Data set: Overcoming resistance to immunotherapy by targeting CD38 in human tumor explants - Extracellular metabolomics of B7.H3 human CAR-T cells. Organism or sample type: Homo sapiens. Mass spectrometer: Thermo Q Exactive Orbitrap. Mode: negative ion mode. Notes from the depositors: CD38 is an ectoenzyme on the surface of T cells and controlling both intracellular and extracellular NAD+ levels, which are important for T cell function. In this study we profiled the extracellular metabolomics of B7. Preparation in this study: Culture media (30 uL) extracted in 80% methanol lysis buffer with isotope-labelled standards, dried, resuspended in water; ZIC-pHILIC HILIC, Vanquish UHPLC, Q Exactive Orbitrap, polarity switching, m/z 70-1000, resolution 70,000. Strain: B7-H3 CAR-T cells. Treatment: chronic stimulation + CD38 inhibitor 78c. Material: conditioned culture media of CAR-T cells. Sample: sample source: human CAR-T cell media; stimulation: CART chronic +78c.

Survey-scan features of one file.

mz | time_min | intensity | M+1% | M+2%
73.029 | 9.19 | 1.8e6 | - | -
205.052 | 9.19 | 1.4e6 | - | -
141.019 | 9.19 | 1.3e6 | - | -
148.991 | 9.19 | 1.2e6 | - | -
127.040 | 9.19 | 6.4e5 | - | -
397.079 | 9.19 | 5.9e5 | - | -
483.091 | 9.19 | 5.5e5 | - | -
221.012 | 9.19 | 4.8e5 | - | -
176.038 | 9.19 | 4.4e5 | - | -
559.133 | 9.19 | 3.1e5 | - | -
546.171 | 9.21 | 1.7e6 | - | -
97.029 | 9.21 | 1.7e6 | - | -
115.040 | 9.21 | 1.3e6 | - | -
321.079 | 9.21 | 1.3e6 | - | -
155.993 | 9.21 | 1.0e6 | - | -
282.033 | 9.21 | 8.9e5 | - | -
395.099 | 9.21 | 8.0e5 | - | -
281.027 | 9.21 | 7.5e5 | - | -
96.977 | 9.21 | 7.4e5 | - | -
453.105 | 9.21 | 5.2e5 | - | -
391.068 | 9.21 | 4.8e5 | - | -
416.178 | 9.21 | 4.2e5 | - | -
511.110 | 9.21 | 4.2e5 | - | -
394.103 | 9.21 | 4.1e5 | - | -
411.095 | 9.21 | 4.0e5 | - | -
425.110 | 9.21 | 3.4e5 | - | -
263.040 | 9.21 | 3.2e5 | - | -
334.125 | 9.21 | 3.2e5 | - | -
449.109 | 9.21 | 3.1e5 | - | -
204.056 | 9.21 | 3.1e5 | - | -
554.158 | 9.23 | 2.3e6 | - | -
245.029 | 9.23 | 2.2e6 | 12 | -
91.040 | 9.23 | 1.5e6 | - | -
445.082 | 9.23 | 1.3e6 | - | -
227.103 | 9.23 | 1.2e6 | - | -
239.064 | 9.23 | 1.0e6 | - | -
205.017 | 9.23 | 9.6e5 | - | -
435.077 | 9.23 | 8.8e5 | 27 | -
227.064 | 9.23 | 8.4e5 | - | -
395.083 | 9.23 | 6.3e5 | - | -
137.024 | 9.23 | 4.6e5 | - | -
164.028 | 9.23 | 4.1e5 | - | -
307.047 | 9.23 | 4.1e5 | - | -
161.052 | 9.23 | 4.1e5 | - | -
223.045 | 9.23 | 4.0e5 | - | -
394.080 | 9.23 | 3.9e5 | - | -
427.126 | 9.23 | 3.8e5 | - | -
471.078 | 9.23 | 3.6e5 | - | -
444.085 | 9.23 | 3.5e5 | - | -
362.089 | 9.23 | 3.1e5 | - | -
276.072 | 9.23 | 2.8e5 | - | -
350.077 | 9.25 | 1.3e6 | - | -
322.083 | 9.25 | 1.0e6 | - | -
300.119 | 9.25 | 9.8e5 | - | -
175.061 | 9.25 | 8.3e5 | - | -
535.155 | 9.25 | 8.1e5 | 30 | -
371.071 | 9.25 | 6.6e5 | - | -
433.079 | 9.25 | 4.3e5 | - | -
307.077 | 9.25 | 4.1e5 | - | -
365.135 | 9.25 | 4.0e5 | - | -
208.934 | 9.25 | 3.9e5 | - | -
187.072 | 9.25 | 3.8e5 | - | -
103.999 | 9.25 | 3.7e5 | - | -
308.117 | 9.25 | 3.5e5 | - | -
164.056 | 9.25 | 3.5e5 | - | -
333.110 | 9.27 | 2.5e6 | - | -
495.163 | 9.27 | 1.2e6 | 31 | -
145.081 | 9.27 | 6.9e5 | - | -
348.074 | 9.27 | 5.9e5 | - | -
481.147 | 9.27 | 5.5e5 | - | -
168.047 | 9.27 | 4.3e5 | - | -
87.045 | 9.27 | 4.3e5 | - | -
126.019 | 9.27 | 4.1e5 | - | -
206.067 | 9.27 | 3.9e5 | - | -
154.998 | 9.27 | 3.6e5 | - | -
539.121 | 9.27 | 3.3e5 | - | -
202.035 | 9.27 | 3.1e5 | - | -
377.087 | 9.27 | 3.1e5 | - | -
435.142 | 9.27 | 2.7e5 | - | -
323.078 | 9.29 | 2.4e6 | 13 | -
109.040 | 9.29 | 1.8e6 | - | -
320.067 | 9.29 | 1.3e6 | - | -
361.006 | 9.29 | 1.2e6 | - | -
181.038 | 9.29 | 8.2e5 | - | -
332.114 | 9.29 | 7.4e5 | - | -
459.168 | 9.29 | 7.3e5 | - | -
378.084 | 9.29 | 7.1e5 | 32 | -
290.087 | 9.29 | 6.0e5 | - | -
183.017 | 9.29 | 5.8e5 | - | -
333.063 | 9.29 | 5.3e5 | - | -
319.026 | 9.29 | 5.1e5 | - | -
507.127 | 9.29 | 5.1e5 | - | -
494.166 | 9.29 | 4.7e5 | - | -
394.116 | 9.29 | 4.2e5 | - | -
212.056 | 9.29 | 4.1e5 | - | -
309.109 | 9.29 | 3.9e5 | - | -
315.100 | 9.29 | 3.9e5 | - | -
335.095 | 9.29 | 3.7e5 | - | -
84.045 | 9.29 | 3.2e5 | - | -
144.030 | 9.29 | 3.1e5 | - | -
571.149 | 9.29 | 3.1e5 | - | -
216.050 | 9.29 | 3.0e5 | - | -
171.012 | 9.29 | 3.0e5 | - | -
189.051 | 9.29 | 2.8e5 | - | -
185.045 | 9.29 | 2.7e5 | - | -
365.089 | 9.29 | 2.7e5 | - | -
230.066 | 9.31 | 2.3e6 | - | -
481.163 | 9.31 | 1.4e6 | 19 | -
125.035 | 9.31 | 1.3e6 | - | -
329.087 | 9.31 | 1.2e6 | - | -
101.072 | 9.31 | 1.1e6 | - | -
165.019 | 9.31 | 9.7e5 | - | -
245.077 | 9.31 | 4.4e5 | - | -
360.010 | 9.31 | 3.9e5 | - | -
395.111 | 9.31 | 3.2e5 | - | -
183.035 | 9.31 | 3.0e5 | - | -
291.130 | 9.33 | 2.2e6 | - | -
247.093 | 9.33 | 1.2e6 | - | -
449.121 | 9.33 | 8.0e5 | - | -
218.066 | 9.33 | 7.7e5 | - | -
217.082 | 9.33 | 5.8e5 | - | -
275.088 | 9.33 | 5.7e5 | - | -
497.137 | 9.33 | 3.7e5 | - | -
378.072 | 9.35 | 2.8e6 | - | -
82.030 | 9.35 | 2.1e6 | - | -
294.993 | 9.35 | 7.7e5 | - | -
188.104 | 9.35 | 7.6e5 | - | -
299.024 | 9.35 | 7.3e5 | - | -
349.077 | 9.35 | 7.0e5 | - | -
361.058 | 9.35 | 6.0e5 | - | -
454.136 | 9.35 | 5.0e5 | - | -
189.040 | 9.35 | 4.9e5 | - | -
289.067 | 9.35 | 3.5e5 | - | -
135.056 | 9.35 | 3.2e5 | - | -
229.044 | 9.35 | 3.1e5 | - | -
145.066 | 9.37 | 2.5e6 | - | -
292.058 | 9.37 | 1.3e6 | - | -
319.078 | 9.37 | 1.2e6 | - | -
99.045 | 9.37 | 1.2e6 | - | -
267.047 | 9.37 | 8.9e5 | - | -
337.088 | 9.37 | 8.1e5 | - | -
121.029 | 9.37 | 6.9e5 | - | -
126.056 | 9.37 | 6.7e5 | - | -
259.056 | 9.37 | 5.8e5 | - | -
203.067 | 9.37 | 4.8e5 | - | -
460.109 | 9.37 | 4.1e5 | - | -
726.842 | 9.37 | 4.1e5 | 59 | -
210.982 | 9.37 | 3.6e5 | - | -
372.970 | 9.37 | 3.4e5 | - | -
162.056 | 9.37 | 3.2e5 | - | -
164.035 | 9.37 | 3.0e5 | - | -
285.094 | 9.37 | 2.8e5 | - | -
131.090 | 9.37 | 2.7e5 | - | -
100.040 | 9.39 | 1.5e6 | - | -
208.985 | 9.39 | 1.0e6 | - | -
311.109 | 9.39 | 8.4e5 | - | -
108.045 | 9.39 | 7.1e5 | - | -
98.024 | 9.39 | 7.1e5 | - | -
257.077 | 9.39 | 7.0e5 | - | -
395.063 | 9.39 | 4.7e5 | - | -
467.148 | 9.39 | 3.6e5 | - | -
299.097 | 9.40 | 2.8e6 | 11 | -
319.047 | 9.40 | 1.2e6 | - | -
300.039 | 9.40 | 1.1e6 | - | -
356.975 | 9.40 | 7.8e5 | - | -
130.998 | 9.40 | 7.3e5 | - | -
374.053 | 9.40 | 6.5e5 | - | -
329.031 | 9.40 | 5.5e5 | - | -
123.902 | 9.40 | 5.0e5 | - | -
315.071 | 9.40 | 3.6e5 | - | -
271.003 | 9.40 | 3.3e5 | - | -
156.066 | 9.40 | 2.9e5 | - | -
373.057 | 9.40 | 2.9e5 | - | -
358.057 | 9.40 | 2.8e5 | - | -
273.042 | 9.40 | 2.8e5 | - | -
153.067 | 9.40 | 2.7e5 | - | -
175.016 | 9.42 | 2.5e6 | - | -
175.014 | 9.42 | 1.1e6 | - | -
253.001 | 9.42 | 8.9e5 | - | -
343.076 | 9.42 | 8.9e5 | - | -
348.061 | 9.42 | 8.8e5 | - | -
371.083 | 9.42 | 7.3e5 | - | -
323.072 | 9.42 | 6.7e5 | - | -
131.052 | 9.42 | 5.9e5 | - | -
333.027 | 9.42 | 5.8e5 | - | -
305.062 | 9.42 | 5.5e5 | - | -
189.004 | 9.42 | 5.1e5 | - | -
112.988 | 9.42 | 4.6e5 | - | -
345.026 | 9.42 | 4.4e5 | - | -
278.042 | 9.42 | 3.5e5 | - | -
442.119 | 9.42 | 3.4e5 | - | -
450.106 | 9.42 | 3.3e5 | - | -
344.043 | 9.42 | 3.1e5 | - | -
321.013 | 9.42 | 2.9e5 | - | -
374.041 | 9.44 | 2.6e6 | - | -
335.042 | 9.44 | 9.0e5 | - | -
346.046 | 9.44 | 8.3e5 | - | -
278.001 | 9.44 | 8.0e5 | - | -
357.026 | 9.44 | 7.6e5 | - | -
322.021 | 9.44 | 6.7e5 | - | -
